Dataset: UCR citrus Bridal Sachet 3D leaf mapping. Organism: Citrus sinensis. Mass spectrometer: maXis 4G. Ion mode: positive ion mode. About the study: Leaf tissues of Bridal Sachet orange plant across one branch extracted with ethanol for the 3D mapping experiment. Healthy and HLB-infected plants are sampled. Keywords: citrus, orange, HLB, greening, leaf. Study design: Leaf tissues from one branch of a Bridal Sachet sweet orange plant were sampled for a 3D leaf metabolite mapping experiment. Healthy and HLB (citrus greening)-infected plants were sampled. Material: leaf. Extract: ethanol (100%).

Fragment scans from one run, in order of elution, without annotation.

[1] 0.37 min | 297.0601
105.0339:999; 106.0360:125; 114.0528:61; 119.0756:100; 133.0874:73
134.9882:55; 136.0597:76; 158.9971:67; 159.0396:88; 159.1072:73
162.0653:79; 164.0320:100; 167.0239:76; 171.0335:100; 176.9963:64
184.9562:64; 193.0257:70; 200.0437:91; 210.0549:64; 223.0219:70
231.0520:79; 235.0757:97; 235.1172:104; 243.0609:70; 249.0777:64
263.0684:58; 265.0212:100; 281.0632:73

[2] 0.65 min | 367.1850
118.0811:93; 119.0513:73; 145.0446:55; 146.0337:47; 160.0698:87
160.8841:32; 163.0569:44; 164.0608:52; 171.0979:64; 177.0565:102
185.0442:67; 205.1335:134; 248.9868:41; 281.0340:82; 283.9141:35
287.9802:55; 293.9006:61; 295.9816:67; 307.0597:38; 322.1294:186
349.0448:87; 365.1071:192; 365.1672:41; 367.1891:999

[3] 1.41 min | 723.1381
133.1004:72; 145.0300:55; 147.0452:156; 149.1157:59; 158.9985:72
169.0314:66; 177.0560:617; 178.0550:233; 189.0395:66; 199.0390:200
200.0405:66; 203.0235:59; 233.0273:483; 248.9963:64; 251.0017:64
297.0587:99; 337.0520:272; 339.0508:81; 379.0676:70; 380.1931:70
409.0753:999; 410.0777:318; 411.0838:156; 426.1098:61; 455.0170:97
563.6033:61; 635.0656:59; 720.2337:66

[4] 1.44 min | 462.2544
85.0640:31; 89.0612:138; 90.0656:40; 133.0541:34; 133.0830:92
134.0791:28; 160.0589:34; 175.0963:25; 177.0579:74; 179.0477:35
213.0688:48; 233.0143:27; 239.1461:35; 242.0894:36; 256.0725:28
265.1435:46; 277.0966:35; 283.1747:999; 284.1766:158; 292.1008:28
297.1129:31; 304.0570:31; 332.1106:46; 351.0143:29; 372.1490:29
443.2113:31; 459.1838:47; 462.2549:170

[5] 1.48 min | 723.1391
129.0162:46; 129.0469:46; 135.0366:56; 145.0261:198; 145.1122:56
150.9691:68; 154.1332:51; 158.0798:46; 169.1281:51; 177.0542:800
178.0573:118; 179.0640:44; 182.0947:56; 199.0370:260; 233.0272:246
259.1119:65; 265.0118:77; 305.1213:54; 323.1397:51; 327.0297:61
335.1311:44; 337.0560:341; 370.0451:51; 404.9723:70; 407.1175:49
409.0727:999; 410.0711:133; 515.1210:47

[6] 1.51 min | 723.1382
144.9860:32; 145.0285:32; 146.0338:37; 149.0600:28; 156.0967:30
177.0548:447; 178.0593:113; 179.0623:67; 183.0780:28; 199.0361:185
217.1150:30; 233.0279:180; 259.1153:49; 293.0866:29; 313.0690:32
319.1516:29; 335.0950:32; 337.0532:192; 344.1424:36; 373.6634:36
406.1689:157; 407.1511:99; 408.1611:32; 409.0747:999; 410.0810:249
411.0860:62; 567.6404:32; 617.0854:31

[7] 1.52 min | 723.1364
89.0408:56; 144.0100:40; 145.0298:109; 146.0324:70; 147.0438:81
177.0533:529; 177.1305:49; 178.0583:215; 179.0261:41; 184.0981:52
193.1236:42; 195.1197:42; 199.0351:190; 233.0255:399; 311.0422:44
334.0180:48; 337.0522:246; 375.1102:42; 379.0573:51; 405.1409:52
406.1642:148; 409.0732:999; 410.0659:292; 411.0191:55; 411.0831:89
428.1539:42; 635.0744:51; 645.6862:46

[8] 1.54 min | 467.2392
83.0513:29; 109.0263:29; 127.0914:25; 130.0467:31; 139.0415:33
160.0702:54; 163.0421:44; 164.0764:37; 174.0496:35; 177.0602:56
179.0892:29; 182.0849:29; 184.1184:25; 220.1048:28; 222.9874:30
280.0802:30; 289.0536:38; 307.1286:28; 322.1270:30; 338.0576:31
374.1308:44; 388.1412:29; 389.1563:33; 421.1129:30; 422.1793:33
426.0531:29; 465.1970:104; 467.2393:999

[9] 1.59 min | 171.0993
99.9466:46; 121.0501:105; 150.0150:65; 169.0461:29; 171.1015:999

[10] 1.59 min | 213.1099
89.0582:36; 96.0878:31; 142.0967:44; 151.1461:42; 195.1247:20
213.1084:999

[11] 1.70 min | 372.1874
87.0369:157; 99.0742:157; 103.0405:956; 117.0351:200; 121.0567:185
131.0699:185; 133.0854:221; 134.0905:157; 135.0598:235; 143.0032:207
145.0287:221; 147.0594:285; 207.1247:171; 210.1629:335; 215.0601:171
233.1190:243; 239.0092:250; 243.0866:164; 243.1109:178; 249.0875:171
253.1398:178; 269.1236:171; 293.1450:207; 309.1644:371; 327.1649:171
335.1123:257; 355.1560:999; 372.1874:214

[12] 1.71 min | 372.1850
85.0317:127; 103.0210:60; 103.0363:57; 103.0743:62; 105.0720:106
117.0941:85; 133.0883:150; 146.9771:57; 147.0679:60; 151.0369:65
165.0650:96; 177.0514:142; 177.1122:140; 191.1009:57; 193.1541:60
207.0580:62; 235.1087:88; 236.1270:65; 309.1498:329; 310.1553:62
312.0678:88; 315.0848:65; 326.1948:83; 327.1694:62; 335.1039:124
352.1943:65; 355.1597:999; 355.2083:101

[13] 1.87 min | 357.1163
83.0502:107; 85.0284:99; 89.0596:172; 103.0762:99; 121.0657:95
130.9967:111; 134.0601:114; 135.1214:111; 145.0488:80; 163.0957:80
178.0520:114; 179.0610:122; 179.0961:88; 180.0719:107; 191.0938:122
197.1158:164; 201.0993:95; 207.1181:95; 228.1244:88; 267.1113:111
271.1064:84; 289.0558:111; 302.0792:187; 340.2089:92; 341.2127:206
350.0912:92; 355.1725:206; 357.1199:999

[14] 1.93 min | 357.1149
85.0263:100; 97.0679:107; 98.9767:84; 103.0369:72; 103.0759:151
130.0857:135; 190.0858:80; 197.0809:179; 197.1202:179; 209.1083:72
235.1187:115; 236.1232:92; 260.0642:115; 274.1134:84; 275.0471:92
287.0362:100; 297.0619:92; 302.0286:107; 314.1414:103; 321.1407:84
326.1078:96; 337.0728:96; 339.0997:96; 340.2093:88; 341.2148:100
355.1051:88; 355.2877:143; 357.1161:999

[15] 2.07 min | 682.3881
89.0593:550; 90.0602:170; 133.0873:490; 150.0363:129; 161.0584:162
166.0566:129; 177.1118:194; 214.0876:158; 231.0655:154; 236.0769:133
259.1057:214; 301.1201:170; 319.1265:190; 325.0725:142; 337.1446:412
345.1377:146; 347.0793:214; 405.1451:133; 415.2593:586; 457.0893:158
495.0929:178; 503.3043:999; 504.3098:724; 587.1208:125; 641.2964:243
642.3098:186; 680.3505:364; 682.3923:979

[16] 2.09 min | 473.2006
89.0593:185; 121.0995:173; 123.1183:275; 124.0460:132; 127.0415:152
133.0855:337; 139.1089:144; 160.0750:132; 165.1238:169; 166.0864:185
167.1178:156; 175.0381:164; 189.1270:136; 207.1389:629; 209.1441:152
211.0930:140; 221.1467:201; 225.1481:535; 228.1697:156; 249.0552:177
249.1078:201; 341.1010:148; 395.1710:206; 459.2629:152; 459.2903:382
460.2816:140; 471.1827:506; 473.1942:999

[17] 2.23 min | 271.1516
109.1016:35; 116.9884:52; 144.9846:43; 173.0078:32; 201.0808:54
219.0862:41; 229.0641:49; 241.0826:22; 247.0900:168; 269.0968:33
271.1522:999

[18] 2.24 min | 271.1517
84.9566:29; 105.0338:29; 105.0722:25; 140.9870:48; 151.1111:22
158.1547:36; 181.0609:23; 203.0345:21; 208.9972:30; 219.0840:17
219.1022:17; 227.1241:25; 229.0544:31; 229.0815:29; 232.0381:39
247.0791:160; 248.0860:30; 250.0900:19; 250.9633:23; 269.1071:27
271.1528:999

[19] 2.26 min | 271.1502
146.9751:20; 156.0949:18; 158.0364:17; 161.0708:38; 174.0761:31
194.1194:20; 201.0823:49; 211.0607:17; 219.1086:15; 224.1712:16
229.0750:37; 238.0716:36; 247.0859:53; 251.0822:41; 252.0980:31
265.0925:54; 271.1509:999

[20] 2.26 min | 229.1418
99.0806:60; 140.9923:32; 148.1204:43; 151.0186:51; 155.1809:36
164.0608:70; 181.9607:43; 210.1306:45; 210.9895:51; 213.1462:34
229.1409:999

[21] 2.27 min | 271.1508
112.9933:30; 145.0905:25; 168.0960:16; 175.0268:19; 181.0712:30
189.0039:22; 189.0437:23; 189.0915:34; 199.0945:21; 203.0309:21
205.0467:25; 209.0992:26; 218.0983:32; 221.0311:28; 229.0103:28
229.0765:22; 230.0749:34; 233.0256:25; 238.0918:24; 247.0876:65
252.0967:21; 255.1697:17; 259.0872:29; 271.1501:999

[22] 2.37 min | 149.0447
75.0121:42; 115.0016:38; 131.0123:88; 133.0133:505; 149.0448:999

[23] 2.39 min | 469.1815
97.1076:89; 133.0895:129; 139.0777:86; 139.1180:80; 141.0522:86
160.0723:95; 167.1069:142; 174.1577:80; 175.0834:171; 177.0586:97
191.0798:700; 207.0653:237; 225.1508:129; 231.1633:89; 307.1294:252
308.1338:80; 325.1407:999; 330.1384:84; 349.1338:148; 389.1772:86
398.1364:104; 415.1413:97; 431.1888:91; 433.1697:270; 434.1624:82
451.1743:352; 467.2046:93; 469.1815:104

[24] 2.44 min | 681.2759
147.0459:166; 160.0777:285; 177.0564:146; 180.0647:102; 204.0620:221
214.0869:133; 257.0687:136; 259.1106:431; 260.1031:112; 301.1175:652
302.1140:143; 303.1425:99; 319.1271:822; 320.1284:313; 335.1176:200
337.1397:999; 337.2372:150; 338.1436:173; 338.1824:105; 345.1476:306
346.1550:126; 355.0841:143; 393.1569:112; 489.2181:119; 497.1662:116
503.1906:119; 526.1836:119; 681.2712:126

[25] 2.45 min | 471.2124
81.0366:34; 93.0691:28; 107.0241:33; 109.0311:32; 119.0843:31
127.0381:81; 131.0512:33; 133.0825:32; 145.1024:47; 151.1507:39
160.0545:44; 160.0800:183; 163.0590:48; 175.1151:31; 182.0848:40
191.0672:32; 207.0632:44; 207.1388:37; 223.1325:61; 225.1498:37
231.0445:49; 242.0974:40; 247.0164:32; 282.1305:34; 289.1428:29
303.1874:32; 454.2048:39; 471.2120:999

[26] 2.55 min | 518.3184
95.0535:394; 125.0957:490; 133.0860:317; 135.1137:279; 148.0755:307
159.0650:298; 160.0752:999; 161.0785:279; 163.0661:365; 170.0804:307
193.8493:298; 202.0601:346; 207.0634:298; 229.2048:307; 251.1656:413
269.1637:288; 283.0605:384; 293.1181:317; 313.0710:451; 313.1134:394
340.2552:355; 359.1110:960; 368.1413:346; 427.1569:327; 457.1034:288
458.2157:327; 515.2792:413; 518.3114:375

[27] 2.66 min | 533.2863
85.0637:151; 89.0601:178; 103.0781:355; 129.0556:253; 147.0989:333
149.1007:138; 150.1362:155; 161.0916:160; 168.1208:182; 177.0544:253
188.1571:133; 197.1134:146; 206.0508:133; 213.0654:191; 258.2132:129
272.0775:182; 295.1013:142; 298.0519:129; 303.0986:249; 309.1797:146
321.2419:173; 367.1117:133; 385.1305:146; 465.6584:151; 481.1717:173
517.3240:999; 518.3283:488; 533.2899:928

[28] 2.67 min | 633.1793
85.0257:38; 145.0646:52; 148.0830:31; 149.0888:37; 153.0193:66
177.0602:69; 182.9961:38; 219.1395:47; 303.0829:149; 304.0891:169
305.0853:35; 331.0686:70; 331.0999:86; 375.1909:40; 388.9877:31
395.0701:63; 401.0745:34; 466.1533:31; 476.1114:60; 477.1186:91
483.1061:34; 519.7833:30; 620.2485:32; 629.6412:41; 630.1794:64
630.6812:41; 631.1550:100; 633.1840:999

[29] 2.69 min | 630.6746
85.0277:81; 129.0551:55; 153.0160:154; 177.0247:41; 177.0514:127
245.0380:35; 263.0589:40; 301.0681:61; 303.0862:999; 304.0897:186
319.0673:37; 345.0968:92; 377.0523:35; 395.0634:82; 413.1256:49
431.1353:99; 449.1456:254; 450.1479:69; 465.1389:233; 466.1392:76
476.1172:78; 477.1166:52; 483.0994:36; 611.1981:166; 612.2003:36
627.3640:33; 628.3584:35; 630.6699:68

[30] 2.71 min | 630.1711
85.0289:70; 129.0559:44; 147.0647:82; 153.0175:135; 161.0109:37
177.0555:68; 179.0201:36; 195.0316:78; 219.0252:43; 251.0213:33
303.0860:999; 304.0886:137; 305.0903:35; 331.1003:85; 345.0927:42
359.0460:47; 369.0905:37; 377.0559:60; 431.1301:84; 449.1523:122
450.1428:59; 465.1392:207; 466.1430:70; 476.1104:132; 611.1872:57
612.1918:42; 627.3365:60; 630.1658:71

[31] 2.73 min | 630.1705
85.0293:67; 129.0551:61; 147.0642:56; 153.0153:88; 177.0552:83
179.0308:48; 195.0282:34; 263.0576:33; 301.0682:107; 303.0864:999
304.0900:209; 331.0957:65; 343.0818:27; 375.0370:32; 377.0560:44
395.1061:31; 413.1213:32; 431.1280:46; 432.1439:30; 449.1395:183
465.1389:260; 476.1091:73; 477.1128:44; 483.1090:38; 611.2095:37
627.3522:52; 628.3584:27; 630.1713:80

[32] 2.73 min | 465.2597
85.0349:84; 133.0883:120; 140.8798:62; 160.0526:57; 160.0739:105
171.1037:74; 173.0431:60; 173.1038:65; 175.0680:57; 178.0520:65
181.0476:60; 183.1718:77; 187.1229:101; 201.1562:79; 207.1055:91
218.1637:69; 223.0713:79; 251.0614:65; 258.1062:60; 295.1190:60
301.0792:101; 303.0843:855; 304.0617:65; 304.0917:67; 305.1334:89
313.1156:60; 366.0955:72; 465.2586:999

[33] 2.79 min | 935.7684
85.0282:183; 129.0543:122; 177.0535:207; 195.0125:144; 195.0334:173
219.0168:100; 286.0449:205; 301.0715:670; 302.0739:305; 303.0012:105
303.0863:999; 304.0829:207; 337.1250:97; 345.0988:110; 377.0641:100
395.0657:266; 431.1429:115; 463.1278:353; 465.1399:185; 476.1085:136
609.1887:417; 610.1730:149; 622.8837:105; 630.1707:473; 630.6794:302
649.1481:139; 667.1447:263; 668.1524:246

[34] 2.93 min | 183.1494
85.0647:46; 103.0892:89; 131.9759:85; 138.0856:74; 140.9457:85
141.9552:64; 142.0850:89; 147.1207:78; 152.1219:92; 156.1098:85
156.1397:999; 157.1341:50; 167.0350:71; 183.1511:648

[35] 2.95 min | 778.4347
87.0476:52; 127.0450:89; 128.0641:51; 145.0995:55; 171.1187:49
191.1039:49; 207.0671:117; 213.1145:54; 237.1089:71; 237.1350:99
252.1670:68; 301.1281:55; 306.1884:83; 309.1975:74; 322.0540:60
369.1709:54; 428.1653:55; 464.2053:51; 480.2505:54; 599.9771:51
611.6755:54; 679.4261:51; 738.7262:52; 750.4230:54; 761.3427:51
775.3410:97; 776.3461:52; 778.4346:999

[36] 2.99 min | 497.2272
111.0832:55; 121.1009:86; 135.1159:143; 154.0769:68; 175.1152:116
181.0616:57; 183.1154:57; 205.1284:68; 207.0929:77; 215.0945:77
231.0479:110; 235.1003:61; 262.1283:59; 279.0965:59; 285.1643:99
297.1004:68; 297.2492:140; 299.2592:72; 308.1418:61; 332.0480:112
333.0493:59; 334.1015:112; 335.0643:72; 335.2915:86; 400.2437:57
455.2271:110; 495.1925:57; 497.2239:999

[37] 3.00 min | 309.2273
93.0709:84; 98.9765:84; 115.0723:334; 116.0793:194; 117.0911:999
118.0973:114; 123.1146:84; 134.9963:92; 147.0413:88; 147.0659:79
149.1004:224; 149.1345:119; 168.1119:79; 170.0517:101; 175.1339:387
197.0641:79; 207.0596:88; 233.1748:84; 234.1741:70; 237.1836:106
241.0759:84; 251.1823:84; 263.0982:79; 264.0891:216; 271.0907:101
300.1089:110; 307.2017:145; 309.2303:642

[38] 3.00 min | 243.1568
128.0614:96; 151.1143:83; 158.9965:52; 159.9620:61; 186.9730:79
224.1379:83; 243.1589:999

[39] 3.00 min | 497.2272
81.0337:93; 109.1008:93; 129.0894:96; 147.1176:90; 162.0744:80
165.0905:90; 166.0440:96; 173.1266:93; 190.1310:87; 191.1344:90
191.1808:87; 205.1034:84; 245.2283:125; 247.0828:100; 299.2536:116
304.9938:93; 320.2386:93; 326.1099:84; 336.1722:93; 340.0435:93
351.1136:116; 352.0911:87; 371.2719:87; 427.1086:96; 455.2215:170
477.1578:106; 495.1738:186; 497.2239:999

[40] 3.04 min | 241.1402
107.0892:57; 129.0709:104; 129.0919:61; 135.1171:64; 232.0762:118
239.0868:44; 241.1431:999

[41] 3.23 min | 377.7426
89.0615:375; 95.0861:131; 103.0766:163; 111.0364:158; 133.0830:158
147.1032:316; 168.1099:136; 177.1131:999; 178.0811:127; 187.1048:108
191.1275:253; 194.0485:140; 208.1417:122; 217.1222:271; 226.1727:140
247.1540:140; 267.1407:131; 281.0569:185; 286.1814:149; 296.0846:118
299.1129:113; 303.2308:127; 341.2237:113; 343.1078:262; 359.1199:113
373.9435:127; 375.2207:118; 376.2368:321

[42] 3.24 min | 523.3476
81.0340:256; 93.0680:201; 123.1298:250; 137.1297:262; 145.0457:274
155.1350:219; 163.0609:299; 167.1371:225; 169.1210:231; 171.1414:244
177.0578:353; 183.1309:250; 201.1613:353; 220.1764:286; 243.0517:256
246.0753:299; 275.0896:231; 277.2509:609; 289.0520:378; 291.2780:262
298.2789:311; 307.2606:993; 309.2788:238; 325.2702:213; 327.2912:999
328.1870:238; 451.4905:231; 521.2141:262

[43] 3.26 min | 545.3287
95.0872:116; 164.0057:112; 171.1176:105; 177.1107:109; 178.0749:131
207.0644:329; 258.0434:135; 273.1438:153; 286.0474:270; 301.0576:172
301.1756:116; 309.2787:123; 327.2866:217; 345.1097:105; 345.2401:127
362.1173:131; 369.2627:109; 376.2682:105; 388.1284:138; 416.1577:112
460.6583:142; 498.9949:191; 501.1635:247; 507.4996:109; 542.2456:109
543.2436:183; 543.3228:408; 545.3226:999

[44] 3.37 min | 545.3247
81.0350:96; 91.0608:92; 107.0845:82; 113.0661:82; 119.0938:92
125.0608:168; 129.0646:82; 145.1011:162; 174.0993:89; 177.0619:115
199.1467:168; 213.0888:89; 218.1559:152; 237.0275:96; 243.1664:82
249.1239:92; 251.0607:86; 251.1315:188; 265.1255:109; 273.2205:112
360.2389:89; 395.9816:99; 431.1487:119; 457.6821:86; 542.8385:102
543.2207:102; 543.3216:577; 545.3293:999

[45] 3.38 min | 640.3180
111.0813:66; 111.9770:55; 117.0320:51; 122.1027:50; 141.0850:50
145.0571:107; 149.0972:79; 156.0296:55; 161.1360:78; 163.0585:98
164.0751:55; 177.0518:74; 207.0634:60; 207.1369:165; 210.1183:63
228.0582:50; 281.1758:999; 282.1777:266; 283.1742:51; 299.1835:84
311.1115:58; 316.0629:116; 331.0800:255; 331.1222:79; 332.0768:79
483.2160:192; 541.1683:63; 637.1822:61

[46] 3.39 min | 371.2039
89.0598:53; 111.0445:48; 117.0926:46; 122.0620:48; 136.0512:60
141.0901:77; 145.1021:53; 147.0446:43; 148.0737:79; 152.0609:62
175.0371:60; 177.0024:50; 177.0502:48; 177.1080:70; 193.1181:60
204.0627:55; 207.0622:211; 207.1367:46; 219.0936:79; 220.0310:48
262.1458:46; 283.1513:72; 301.1971:46; 310.0782:108; 354.1130:48
366.9996:34; 369.2291:31; 371.2048:999

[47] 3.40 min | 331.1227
79.0539:114; 81.0331:54; 83.0872:54; 93.0722:72; 95.0833:51
145.0495:70; 156.0351:186; 158.9930:51; 167.1117:51; 171.1156:130
187.0782:75; 193.0786:70; 201.0073:63; 217.0452:86; 222.0748:70
226.0125:75; 250.0966:286; 267.1236:56; 269.1285:63; 278.1006:98
282.1086:100; 298.0979:58; 299.1151:133; 312.1142:56; 313.0499:56
315.1462:58; 329.1810:107; 331.1219:999

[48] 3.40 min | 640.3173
93.0677:39; 147.1154:36; 151.1125:47; 163.0605:89; 171.1162:41
181.1208:39; 189.1280:78; 207.0633:78; 207.1365:44; 208.1491:39
220.1807:40; 235.1219:38; 281.1744:999; 282.1755:311; 299.1860:45
316.0580:196; 317.0647:37; 331.0822:264; 331.1327:53; 331.6630:52
377.2879:48; 443.2314:115; 461.2372:52; 483.2255:141; 513.6815:37
637.1924:58; 637.2947:41; 638.1882:46

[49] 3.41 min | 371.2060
83.0509:39; 99.0459:30; 105.0716:39; 140.9817:24; 164.9814:17
175.0381:33; 177.0628:36; 195.1426:36; 205.1177:34; 215.0619:33
220.1099:42; 250.1159:37; 255.0769:27; 277.0972:24; 287.0345:26
314.1478:24; 316.1613:62; 317.1967:52; 325.1687:37; 327.0842:21
329.1077:32; 351.1256:49; 353.1403:42; 353.6749:27; 371.2045:999

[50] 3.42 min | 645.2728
93.0684:52; 122.0213:40; 124.9824:40; 134.0565:49; 139.0745:55
154.0583:57; 171.0666:45; 173.0436:60; 207.0691:69; 207.1382:43
209.1179:43; 244.1322:45; 260.1202:46; 283.1587:48; 300.1645:42
326.0835:46; 419.1450:48; 425.1603:43; 464.2104:59; 483.2234:108
494.1687:55; 539.2313:48; 602.2682:42; 635.7806:42; 642.7699:43
643.3177:63; 643.4061:72; 645.2720:999

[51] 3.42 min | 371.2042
137.1352:81; 167.1049:68; 175.0491:56; 175.1329:53; 191.1425:50
191.9512:47; 193.1589:59; 207.0734:106; 209.1100:62; 241.1350:44
255.0543:75; 267.0779:62; 282.1768:68; 308.1365:109; 314.0965:59
323.0713:84; 329.1123:65; 343.0652:47; 352.1157:75; 353.2554:72
356.7331:100; 363.1265:103; 369.1088:59; 371.2053:999
